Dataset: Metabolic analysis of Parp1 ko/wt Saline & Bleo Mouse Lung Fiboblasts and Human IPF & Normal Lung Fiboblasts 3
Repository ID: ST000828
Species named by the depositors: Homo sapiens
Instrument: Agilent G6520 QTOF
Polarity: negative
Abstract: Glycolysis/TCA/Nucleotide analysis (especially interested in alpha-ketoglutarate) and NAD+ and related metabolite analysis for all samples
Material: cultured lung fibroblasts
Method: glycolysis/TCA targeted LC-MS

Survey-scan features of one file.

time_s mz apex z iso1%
13 258.922 1.0e3 - -
15 151.053 1.4e3 - -
26 208.073 1.1e3 - -
27 253.215 1.0e3 - -
27 305.020 1.0e3 - -
36 263.050 1.1e3 - -
40 258.920 1.1e3 - -
41 263.053 1.3e3 - -
43 1040.040 1.1e5 1 32
43 151.054 3.5e3 - -
43 143.108 1.3e3 - -
43 481.968 1.3e3 - -
43 262.062 1.2e3 - -
43 828.986 1.1e3 - -
44 232.926 1.2e3 - -
55 210.931 1.4e3 - -
59 232.924 1.1e3 - -
62 1008.011 1.2e3 - -
63 248.042 1.6e3 - -
69 235.180 1.1e3 - -
69 116.969 1.0e3 - -
82 176.044 1.7e3 - -
86 176.043 1.4e3 - -
86 258.919 1.1e3 - -
86 121.031 1.1e3 - -
96 263.052 1.3e3 - -
97 143.107 1.5e3 - -
97 253.215 1.0e3 - -
104 248.043 1.4e3 - -
107 258.919 1.1e3 - -
109 223.022 1.1e3 - -
111 572.479 1.9e3 1 37
113 586.495 1.4e3 - -
116 130.087 1.1e3 - -
117 682.588 1.3e3 1 55
118 794.556 1.1e3 - -
118 684.599 1.1e3 - -
120 208.070 1.5e3 - -
120 769.530 1.2e3 - -
121 768.529 2.2e3 1 52
121 792.570 2.1e3 1 49
121 357.927 1.0e3 - -
124 121.032 1.3e3 - -
127 193.053 1.8e3 - -
131 116.972 1.2e3 - -
131 299.005 1.0e3 - -
134 305.022 1.5e3 - -
135 882.014 1.7e3 - -
135 999.007 1.5e3 - -
135 248.043 1.4e3 - -
135 387.019 1.2e3 - -
136 223.022 1.1e3 - -
137 201.040 1.4e3 - -
137 263.052 1.3e3 - -
138 1020.030 2.5e3 1 36
138 757.970 1.3e3 - -
138 782.003 1.1e3 - -
138 204.969 1.0e3 - -
139 303.233 2.9e3 - -
139 469.945 2.2e3 - -
139 1010.013 1.4e3 - -
140 119.036 7.3e5 1 7
140 1040.040 5.6e5 1 27
140 805.985 5.4e5 1 17
140 996.011 4.9e5 1 21
140 955.971 4.3e5 1 19
140 727.992 7.6e4 1 15
140 705.990 7.3e4 1 14
140 966.995 4.7e4 1 20
140 261.060 4.5e4 1 14
140 982.993 4.2e4 1 18
140 982.019 3.8e4 - -
140 896.016 3.1e4 1 21
140 827.985 2.6e4 1 17
140 880.020 2.6e4 1 22
140 855.977 2.5e4 1 17
140 151.055 2.2e4 - -
140 965.998 2.2e4 - -
140 940.000 2.1e4 1 23
140 581.956 1.7e4 1 13
140 1072.056 1.1e4 - -
140 605.995 8.1e3 1 15
140 693.969 5.8e3 1 16
140 1030.011 5.7e3 1 29
140 978.976 5.5e3 - -
140 1033.986 5.2e3 1 22
140 1176.232 5.2e3 1 40
140 481.963 5.2e3 - -
140 785.977 5.1e3 1 25
140 305.247 4.8e3 - -
140 357.930 4.4e3 - -
140 1090.034 4.3e3 - -
140 691.974 4.2e3 1 25
140 1046.005 3.9e3 1 24
140 593.977 3.7e3 1 22
140 1092.137 3.6e3 - -
140 796.018 3.2e3 - -
140 171.138 3.1e3 - -
140 755.983 3.1e3 1 29
140 603.959 3.1e3 - -
